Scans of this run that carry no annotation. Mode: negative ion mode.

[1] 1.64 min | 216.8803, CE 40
Ion m/z: 59.014; 61.988; 116.929; 124.895; 170.888; 174.993; 199.851; 201.072; 202.079; 203.087; 216.881
norm. int.: 1.00; 0.97; 0.09; 0.05; 0.35; 0.27; 0.15; 0.13; 0.46; 0.48; 0.12

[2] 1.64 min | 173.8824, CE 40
Ion m/z: 61.988; 127.889; 155.947; 173.882
norm. int.: 0.65; 1.00; 0.04; 0.14

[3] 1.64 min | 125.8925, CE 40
Ion m/z: 52.901; 98.119; 125.891
norm. int.: 0.43; 0.44; 1.00

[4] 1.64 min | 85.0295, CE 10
Ion m/z: 57.993; 85.030
norm. int.: 0.29; 1.00

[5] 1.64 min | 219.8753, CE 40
Ion m/z: 61.988; 127.889; 173.882; 201.072; 202.079; 203.052; 203.087
norm. int.: 0.69; 0.30; 0.47; 0.30; 0.94; 0.04; 1.00

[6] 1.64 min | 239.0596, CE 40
Ion m/z: 59.014; 61.988; 74.991; 91.022; 116.928; 149.010; 194.906; 201.071; 202.079; 203.087; 223.028
norm. int.: 0.15; 0.17; 0.08; 0.09; 0.14; 0.05; 0.10; 0.13; 0.35; 0.35; 1.00

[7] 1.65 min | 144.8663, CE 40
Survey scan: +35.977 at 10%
Ion m/z: 61.989; 66.010; 71.051; 101.061; 127.919; 144.866
norm. int.: 0.05; 0.15; 0.05; 0.17; 0.04; 1.00

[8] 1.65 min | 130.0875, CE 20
Ion m/z: 59.890; 130.087
norm. int.: 0.03; 1.00

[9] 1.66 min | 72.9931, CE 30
Ion m/z: 72.993; 73.030
norm. int.: 0.02; 1.00

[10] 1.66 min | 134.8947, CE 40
Ion m/z: 66.010; 93.021; 99.926; 108.031; 134.895
norm. int.: 0.05; 0.03; 0.04; 0.03; 1.00

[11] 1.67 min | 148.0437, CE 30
Ion m/z: 61.988
norm. int.: 1.00

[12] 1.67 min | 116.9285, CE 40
Ion m/z: 66.010; 90.010; 100.926
norm. int.: 0.07; 0.29; 1.00

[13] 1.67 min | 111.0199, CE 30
Ion m/z: 84.087; 111.020
norm. int.: 0.10; 1.00

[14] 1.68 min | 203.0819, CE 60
Ion m/z: 59.014; 61.955; 95.013; 201.071
norm. int.: 0.79; 0.12; 0.16; 1.00

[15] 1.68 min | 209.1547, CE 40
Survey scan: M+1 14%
Ion m/z: 134.895; 201.072; 202.079; 202.103; 203.087; 209.155
norm. int.: 0.07; 0.36; 1.00; 0.04; 0.91; 0.51

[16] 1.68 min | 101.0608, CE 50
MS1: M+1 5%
Ion m/z: 57.892; 84.992; 101.061
norm. int.: 0.04; 0.04; 1.00

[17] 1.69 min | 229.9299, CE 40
Ion m/z: 201.073; 202.079; 203.087
norm. int.: 0.27; 1.00; 0.89

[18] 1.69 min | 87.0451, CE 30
Ion m/z: 55.201; 87.045
norm. int.: 0.19; 1.00

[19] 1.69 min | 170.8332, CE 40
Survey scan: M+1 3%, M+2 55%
Ion m/z: 66.010; 145.027; 170.833
norm. int.: 0.12; 0.11; 1.00

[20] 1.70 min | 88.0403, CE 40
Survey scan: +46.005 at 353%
Ion m/z: 88.041
norm. int.: 1.00

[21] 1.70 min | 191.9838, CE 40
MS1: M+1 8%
Ion m/z: 59.014; 61.989; 132.970; 142.051; 145.865; 146.863; 150.039; 157.102; 186.140
norm. int.: 1.00; 0.08; 0.10; 0.10; 0.18; 0.09; 0.12; 0.08; 0.08

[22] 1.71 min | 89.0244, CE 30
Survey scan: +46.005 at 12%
Ion m/z: 50.630; 58.097; 59.014; 67.424; 69.999; 89.024
norm. int.: 0.07; 0.06; 0.08; 0.07; 0.06; 1.00

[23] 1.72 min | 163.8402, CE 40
Ion m/z: 66.405; 78.919; 82.627; 117.919; 140.768; 141.195; 163.841
norm. int.: 0.09; 0.10; 0.07; 0.18; 0.07; 0.08; 1.00

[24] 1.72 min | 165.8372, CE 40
Ion m/z: 55.051; 79.958; 165.838
norm. int.: 0.07; 0.27; 1.00

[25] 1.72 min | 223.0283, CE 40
Ion m/z: 53.909; 74.991; 75.895; 93.001; 111.885; 119.083; 126.873; 149.009; 150.009; 155.968; 201.071; 202.079; 203.087
norm. int.: 0.06; 0.23; 0.05; 0.07; 0.06; 0.06; 0.06; 0.12; 0.14; 0.05; 0.37; 1.00; 0.92

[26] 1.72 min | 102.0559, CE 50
Ion m/z: 67.296
norm. int.: 1.00

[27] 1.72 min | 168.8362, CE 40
Ion m/z: 76.888; 96.123; 168.836
norm. int.: 0.09; 0.09; 1.00

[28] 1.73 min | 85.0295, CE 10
Ion m/z: 57.994; 85.030
norm. int.: 0.09; 1.00

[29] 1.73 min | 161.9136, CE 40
Ion m/z: 115.921; 117.929; 161.914
norm. int.: 1.00; 0.23; 0.16

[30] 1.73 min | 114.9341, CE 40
Ion m/z: 79.882; 84.938; 97.931; 99.926; 114.934
norm. int.: 0.02; 0.05; 0.26; 0.06; 1.00

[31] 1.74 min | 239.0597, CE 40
Ion m/z: 59.014; 61.988; 74.991; 91.022; 116.929; 142.925; 194.906; 201.072; 202.079; 203.086; 223.028
norm. int.: 0.28; 0.12; 0.08; 0.09; 0.18; 0.05; 0.14; 0.14; 0.47; 0.40; 1.00

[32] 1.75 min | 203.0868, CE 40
Ion m/z: 59.014; 62.922; 80.951; 201.071; 203.087
norm. int.: 0.35; 0.04; 0.05; 0.34; 1.00

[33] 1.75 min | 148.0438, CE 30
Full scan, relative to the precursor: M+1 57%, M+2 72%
Ion m/z: 61.988; 62.986; 69.067; 103.957; 110.063
norm. int.: 0.90; 1.00; 0.88; 0.96; 0.74

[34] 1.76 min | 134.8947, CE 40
Ion m/z: 66.010; 92.025; 93.021; 99.926; 108.032; 134.895
norm. int.: 0.06; 0.01; 0.03; 0.05; 0.03; 1.00

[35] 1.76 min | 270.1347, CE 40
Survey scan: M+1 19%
Ion m/z: 138.069; 201.071; 202.079; 203.087; 270.135
norm. int.: 0.04; 0.29; 1.00; 0.86; 0.08

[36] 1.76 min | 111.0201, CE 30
Ion m/z: 83.915; 84.994; 111.020
norm. int.: 0.09; 0.09; 1.00

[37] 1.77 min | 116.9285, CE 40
Ion m/z: 66.010; 90.010; 100.926
norm. int.: 0.06; 0.33; 1.00

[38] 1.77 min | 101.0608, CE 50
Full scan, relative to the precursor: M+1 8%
Ion m/z: 100.926; 100.934; 100.946; 101.061
norm. int.: 0.07; 0.06; 0.24; 1.00

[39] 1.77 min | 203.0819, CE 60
Ion m/z: 54.076; 59.014; 129.066; 201.072
norm. int.: 0.10; 0.84; 0.11; 1.00

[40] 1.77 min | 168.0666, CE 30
Ion m/z: 150.056; 152.915
norm. int.: 1.00; 0.98

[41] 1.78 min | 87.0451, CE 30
Ion m/z: 52.206; 64.219; 87.045
norm. int.: 0.18; 0.19; 1.00

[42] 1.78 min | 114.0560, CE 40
Ion m/z: 53.302; 59.620; 76.294; 97.931; 98.457; 114.057
norm. int.: 0.26; 0.26; 0.27; 0.50; 0.26; 1.00

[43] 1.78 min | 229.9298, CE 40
Ion m/z: 201.071; 202.079; 203.087
norm. int.: 0.29; 0.88; 1.00

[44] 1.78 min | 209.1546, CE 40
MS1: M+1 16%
Ion m/z: 99.926; 201.071; 202.079; 203.087; 209.154
norm. int.: 0.06; 0.40; 1.00; 0.92; 0.39

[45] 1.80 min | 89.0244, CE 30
Ion m/z: 89.024
norm. int.: 1.00

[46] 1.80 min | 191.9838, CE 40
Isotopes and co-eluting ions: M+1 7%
Ion m/z: 59.014; 92.010; 132.971; 145.866; 153.935; 176.961; 188.814
norm. int.: 1.00; 0.06; 0.16; 0.09; 0.06; 0.08; 0.05

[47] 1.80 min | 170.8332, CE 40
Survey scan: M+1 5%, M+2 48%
Ion m/z: 66.010; 170.833
norm. int.: 0.12; 1.00

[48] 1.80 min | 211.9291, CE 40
Ion m/z: 59.014; 59.017; 63.962; 64.970; 108.927; 141.002; 152.916; 167.928; 169.909; 185.940; 187.919; 201.072; 202.079; 203.087
norm. int.: 0.29; 0.05; 0.06; 0.10; 0.13; 0.05; 0.27; 0.60; 0.25; 0.50; 0.19; 0.35; 1.00; 1.00

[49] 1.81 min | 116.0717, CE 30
Ion m/z: 99.926; 116.072
norm. int.: 1.00; 0.82

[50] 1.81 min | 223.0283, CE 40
Ion m/z: 74.991; 150.010; 201.072; 202.079; 202.103; 203.087
norm. int.: 0.09; 0.07; 0.29; 1.00; 0.05; 0.87

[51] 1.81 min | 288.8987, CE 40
Ion m/z: 201.072; 202.079; 203.087; 229.886; 244.910; 246.888; 288.899
norm. int.: 0.31; 1.00; 0.87; 0.34; 0.14; 0.05; 0.12

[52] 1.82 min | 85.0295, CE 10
Ion m/z: 57.993; 85.030
norm. int.: 0.29; 1.00

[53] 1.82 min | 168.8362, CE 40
Ion m/z: 67.887; 67.891; 75.963; 168.836
norm. int.: 0.08; 0.08; 0.06; 1.00

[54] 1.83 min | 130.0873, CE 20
Ion m/z: 55.177; 130.087
norm. int.: 0.03; 1.00

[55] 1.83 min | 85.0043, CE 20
Ion m/z: 61.048; 66.077
norm. int.: 1.00; 0.86

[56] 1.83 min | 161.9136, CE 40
Ion m/z: 115.921; 117.929; 143.926; 161.914
norm. int.: 1.00; 0.38; 0.08; 0.24

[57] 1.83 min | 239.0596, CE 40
Ion m/z: 59.014; 61.988; 74.991; 91.022; 93.002; 116.929; 142.925; 149.010; 194.906; 201.071; 202.079; 203.087; 223.028
norm. int.: 0.30; 0.15; 0.04; 0.07; 0.07; 0.22; 0.07; 0.05; 0.18; 0.13; 0.39; 0.40; 1.00

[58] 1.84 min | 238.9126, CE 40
Ion m/z: 59.014; 61.988; 74.991; 91.022; 116.929; 149.010; 176.895; 194.906; 201.073; 202.079; 203.087; 223.028; 238.914
norm. int.: 0.34; 0.12; 0.09; 0.11; 0.26; 0.05; 0.04; 0.21; 0.15; 0.45; 0.46; 1.00; 0.06

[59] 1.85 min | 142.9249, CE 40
Ion m/z: 59.014; 120.867; 142.925
norm. int.: 0.09; 0.06; 1.00

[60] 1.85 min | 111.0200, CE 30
Ion m/z: 68.026; 111.020
norm. int.: 0.12; 1.00

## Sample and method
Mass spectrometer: Thermo Orbitrap Exploris 120
Sample: run type: pooled QC; material: Colon; chromatography: HILIC; Atlantis Premier BEH Z-HILIC Column (2.1 × 100 mm, 1.7 μm)
Title: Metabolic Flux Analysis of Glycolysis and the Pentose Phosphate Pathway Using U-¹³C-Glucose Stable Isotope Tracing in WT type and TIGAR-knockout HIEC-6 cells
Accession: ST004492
